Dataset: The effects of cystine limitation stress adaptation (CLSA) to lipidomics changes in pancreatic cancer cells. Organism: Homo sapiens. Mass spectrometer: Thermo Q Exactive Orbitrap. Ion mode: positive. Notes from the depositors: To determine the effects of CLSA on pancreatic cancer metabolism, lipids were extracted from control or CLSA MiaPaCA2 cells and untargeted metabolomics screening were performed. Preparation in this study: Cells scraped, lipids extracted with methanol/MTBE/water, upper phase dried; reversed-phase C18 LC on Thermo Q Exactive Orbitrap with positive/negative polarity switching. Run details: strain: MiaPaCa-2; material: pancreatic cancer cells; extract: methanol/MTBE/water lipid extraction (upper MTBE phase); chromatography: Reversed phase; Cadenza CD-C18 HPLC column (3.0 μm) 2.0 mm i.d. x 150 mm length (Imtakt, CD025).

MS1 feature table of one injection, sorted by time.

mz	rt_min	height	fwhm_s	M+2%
344.2072	1.98	1.3e6	16	-
267.1578	1.98	1.3e6	16	-
287.1469	1.98	1.3e6	16	-
213.1124	1.98	1.2e6	20	-
185.1176	1.98	1.2e6	26	-
330.1909	1.98	1.2e6	32	-
227.1281	1.98	1.2e6	16	-
271.1535	1.98	1.2e6	25	-
253.1431	1.98	1.1e6	10	-
324.2018	1.98	1.1e6	29	-
384.2748	1.98	1.0e6	45	-
294.1915	1.98	1.0e6	25	-
232.1909	1.98	1.0e6	25	-
197.1175	1.98	1.0e6	20	-
283.1531	1.98	9.8e5	16	-
195.1381	1.98	9.4e5	22	-
186.1126	1.98	8.1e5	23	-
179.1067	1.98	8.0e5	35	-
356.2067	1.98	7.7e5	16	-
280.1756	1.98	7.6e5	25	-
299.1479	1.98	6.6e5	26	-
165.0912	1.98	6.4e5	31	-
246.2065	1.98	6.1e5	16	-
157.0861	1.98	5.6e5	46	-
290.1963	2.03	4.3e6	20	-
384.2958	2.03	3.9e6	13	-
330.2276	2.03	3.6e6	25	-
442.3379	2.03	3.6e6	13	-
302.2327	2.03	3.2e6	29	-
163.1330	2.03	3.0e6	10	-
332.2432	2.03	2.9e6	29	-
318.2276	2.03	2.8e6	41	-
344.2432	2.03	2.7e6	32	-
304.2120	2.03	2.7e6	32	-
230.1752	2.03	2.6e6	25	-
260.1858	2.03	2.6e6	20	-
256.1544	2.03	2.4e6	26	-
314.2327	2.03	2.3e6	25	-
320.2068	2.03	2.2e6	40	-
334.2225	2.03	2.1e6	32	-
284.1858	2.03	2.1e6	16	-
229.1435	2.03	1.6e6	23	-
328.2120	2.03	1.6e6	35	-
386.2540	2.03	1.6e6	25	-
227.1643	2.03	1.5e6	16	-
306.2276	2.03	1.4e6	25	-
342.2278	2.03	1.4e6	25	-
292.1757	2.03	1.3e6	16	-
326.2328	2.03	1.3e6	16	-
243.1593	2.03	1.3e6	16	-
346.3107	2.03	1.3e6	32	-
304.2483	2.03	1.3e6	39	-
402.2490	2.03	1.3e6	35	-
264.1806	2.03	1.3e6	13	-
308.2069	2.03	1.2e6	19	-
430.3168	2.03	1.2e6	25	-
241.1436	2.03	1.1e6	26	-
312.2172	2.03	1.1e6	19	-
348.3261	2.03	1.1e6	29	-
199.1332	2.03	1.0e6	13	-
239.1642	2.03	9.7e5	22	-
181.1224	2.03	9.5e5	32	-
155.1067	2.03	9.3e5	32	-
269.1748	2.03	8.8e5	25	-
326.1964	2.03	8.2e5	13	-
220.1546	2.03	8.2e5	26	-
141.0911	2.03	7.9e5	35	-
218.1752	2.03	6.8e5	30	-
366.2488	2.03	6.4e5	22	-
242.1751	2.03	5.3e5	20	-
432.2383	2.09	5.2e6	16	13
387.1804	2.09	5.2e6	16	-
446.2539	2.09	5.2e6	13	19
340.2484	2.09	3.8e6	13	-
421.3175	2.09	3.7e6	12	-
163.0755	2.09	3.6e6	13	-
358.2588	2.09	2.8e6	49	-
330.2639	2.09	2.7e6	29	-
346.2589	2.09	2.6e6	36	-
215.1755	2.09	2.5e6	13	-
420.2019	2.09	2.5e6	13	-
407.2748	2.09	2.4e6	13	-
360.2745	2.09	2.3e6	35	-
298.2015	2.09	2.1e6	16	-
372.2746	2.09	2.1e6	35	-
348.2382	2.09	2.1e6	36	-
258.2065	2.09	1.8e6	25	-
348.2745	2.09	1.8e6	25	-
500.3796	2.09	1.7e6	13	-
255.1592	2.09	1.6e6	35	-
400.3060	2.09	1.5e6	29	-
402.3218	2.09	1.3e6	25	-
228.1960	2.09	1.2e6	13	-
271.1904	2.09	1.2e6	16	-
414.3217	2.09	1.1e6	25	-
414.2852	2.09	1.0e6	13	-
364.2693	2.09	9.9e5	31	-
428.3010	2.09	8.8e5	13	-
340.2120	2.09	7.9e5	19	-
392.3008	2.09	7.8e5	19	-
408.2595	2.09	7.4e5	12	-
202.2167	2.09	7.3e5	16	-
223.1694	2.09	7.1e5	16	-
346.2953	2.09	6.8e5	47	-
378.2852	2.09	6.5e5	19	-
313.2008	2.09	6.2e5	22	-
492.2806	2.09	6.1e5	22	-
257.1387	2.09	4.3e5	25	-
449.3488	2.14	5.9e6	16	-
320.2949	2.14	4.2e6	25	-
228.2324	2.14	3.7e6	12	-
460.2696	2.14	3.7e6	16	-
474.2854	2.14	3.3e6	12	-
207.1745	2.14	3.2e6	12	-
319.1865	2.14	3.1e6	12	-
263.0816	2.14	2.8e6	12	-
344.3160	2.14	2.1e6	12	-
390.2486	2.14	2.0e6	35	-
342.2640	2.14	2.0e6	62	-
260.2222	2.14	2.0e6	19	-
149.0234	2.14	1.8e6	22	-
329.0052	2.14	1.7e6	16	-
327.0082	2.14	1.5e6	25	-
276.2686	2.14	1.5e6	12	-
223.0960	2.14	1.4e6	29	-
336.2381	2.14	1.4e6	25	-
404.3010	2.14	1.2e6	25	-
558.4214	2.14	1.1e6	16	-
302.2693	2.14	1.1e6	19	-
444.3323	2.14	1.0e6	22	-
398.2904	2.14	1.0e6	25	-
416.3372	2.14	9.8e5	25	-
330.3003	2.14	9.6e5	25	-
460.3272	2.14	9.0e5	25	-
255.1954	2.14	9.0e5	31	-
241.1800	2.14	8.9e5	12	-
322.2226	2.14	8.3e5	16	-
283.1904	2.14	7.9e5	19	-
215.1644	2.14	7.8e5	19	-
432.3323	2.14	7.8e5	19	-
354.2275	2.14	7.7e5	19	-
285.1697	2.14	7.2e5	25	-
225.1851	2.14	6.9e5	19	-
434.3117	2.14	6.6e5	19	-
274.2377	2.14	6.0e5	25	-
308.1706	2.14	3.7e5	22	-
486.3430	2.14	3.7e5	16	-
297.2061	2.14	3.6e5	25	-
185.1538	2.14	3.3e5	19	-
386.2903	2.20	2.1e6	22	-
365.2801	2.20	2.0e6	19	-
396.2747	2.20	1.6e6	12	-
388.3059	2.20	1.5e6	22	-
342.3003	2.20	1.3e6	28	-
362.2903	2.20	1.3e6	30	-
382.2589	2.20	1.1e6	12	-
312.1806	2.20	1.1e6	12	-
225.1486	2.20	1.0e6	22	-
368.2433	2.20	9.7e5	25	-
492.3168	2.20	8.8e5	25	-
616.4633	2.20	8.3e5	12	-
324.2172	2.20	7.5e5	12	-
354.2639	2.20	7.2e5	29	-
360.3108	2.20	7.1e5	19	-
458.3479	2.20	7.1e5	30	-
235.1693	2.20	5.2e5	19	-
472.3273	2.20	4.7e5	19	-
298.2741	2.24	3.2e6	16	-
311.1852	2.24	2.1e6	16	-
374.2903	2.24	2.0e6	29	-
320.2432	2.24	2.0e6	22	-
404.3372	2.24	1.6e6	16	-
158.1541	2.24	1.5e6	9	-
360.2020	2.24	1.5e6	35	-
257.1747	2.24	1.4e6	22	-
316.2849	2.24	1.2e6	25	-
294.2276	2.24	1.2e6	12	-
334.2587	2.24	1.1e6	38	-
390.3215	2.24	9.4e5	19	-
442.3528	2.24	8.9e5	31	-
464.2858	2.24	6.2e5	25	-
325.2002	2.24	6.2e5	19	-
358.3315	2.24	6.1e5	16	-
446.3478	2.24	6.0e5	19	-
450.3065	2.24	5.9e5	16	-
506.3325	2.24	5.0e5	16	-
270.2064	2.24	4.9e5	32	-
426.3213	2.24	4.7e5	19	-
368.2796	2.24	4.2e5	22	-
361.2782	2.24	4.1e5	22	-
440.3368	2.24	3.9e5	16	-
285.1057	2.29	3.0e6	16	-
416.3009	2.29	2.3e6	29	-
262.2014	2.29	2.2e6	16	-
278.1750	2.29	2.0e6	12	-
341.3163	2.29	1.0e6	12	-
376.3059	2.29	9.3e5	25	-
464.3223	2.29	9.1e5	45	-
428.3374	2.29	7.8e5	22	-
412.3058	2.29	7.6e5	25	-
